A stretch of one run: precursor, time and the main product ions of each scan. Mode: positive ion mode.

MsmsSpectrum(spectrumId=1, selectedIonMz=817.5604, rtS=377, peakList=[(184.072,47),(645.482,16),(676.537,9),(717.590,11),(759.578,51),(769.470,13),(769.492,12),(805.549,11),(806.566,100),(807.570,14)])

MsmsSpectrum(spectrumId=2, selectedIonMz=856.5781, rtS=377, peakList=[(184.072,13),(645.480,2),(673.493,1),(761.503,2),(783.524,1),(783.553,5),(783.580,14),(796.500,2),(797.505,5),(856.577,100)])

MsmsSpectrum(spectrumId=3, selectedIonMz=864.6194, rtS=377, peakList=[(184.073,10),(806.564,100),(864.616,21)])

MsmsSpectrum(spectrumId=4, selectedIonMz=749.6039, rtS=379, peakList=[(184.072,43),(361.272,14),(362.276,17),(388.260,11),(389.264,9),(608.512,14),(718.592,2),(739.568,3),(740.576,3),(749.611,100)])

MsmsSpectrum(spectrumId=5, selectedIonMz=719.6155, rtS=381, peakList=[(125.000,3),(184.073,100),(185.076,33),(186.077,14),(701.582,5),(717.294,1)])

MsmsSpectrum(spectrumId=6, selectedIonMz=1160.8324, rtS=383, peakList=[(184.072,12),(758.563,87),(759.567,34),(780.544,100),(781.551,54),(782.563,60),(783.569,17),(804.548,58),(805.551,28),(1160.834,87)])

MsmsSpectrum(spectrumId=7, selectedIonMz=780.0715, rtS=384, peakList=[(146.982,8),(184.073,42),(185.075,5),(575.500,19),(597.483,80),(721.475,99),(758.566,73),(759.570,100),(760.573,52)])

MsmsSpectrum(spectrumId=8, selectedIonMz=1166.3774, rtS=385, peakList=[(184.073,7),(758.566,100),(759.568,12),(782.564,51),(783.574,6),(1149.354,2)])

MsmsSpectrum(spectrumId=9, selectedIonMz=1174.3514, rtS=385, peakList=[(184.072,20),(758.566,100),(759.567,37),(780.543,45),(781.548,37),(782.560,63),(808.577,61),(809.579,22),(830.559,17),(1174.339,63)])

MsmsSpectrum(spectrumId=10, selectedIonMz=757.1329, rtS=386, peakList=[(184.072,100),(185.078,13),(695.447,6),(732.560,6),(733.553,11),(754.464,7),(754.517,6),(754.547,4),(755.476,6),(755.522,6)])

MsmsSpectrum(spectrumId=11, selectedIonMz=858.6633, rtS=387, peakList=[(184.073,100),(758.565,83),(759.571,69),(785.592,6),(798.513,4),(814.526,8),(841.486,9)])

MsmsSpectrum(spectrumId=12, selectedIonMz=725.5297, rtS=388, peakList=[(335.260,4),(337.273,8),(338.272,8),(388.264,5),(389.263,4),(542.496,10),(584.513,11),(627.529,7),(666.483,14),(725.537,100)])

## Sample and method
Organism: Homo sapiens
Material: postmortem serum
Method: positive mode
Clinical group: control (non-SIDS death)
Data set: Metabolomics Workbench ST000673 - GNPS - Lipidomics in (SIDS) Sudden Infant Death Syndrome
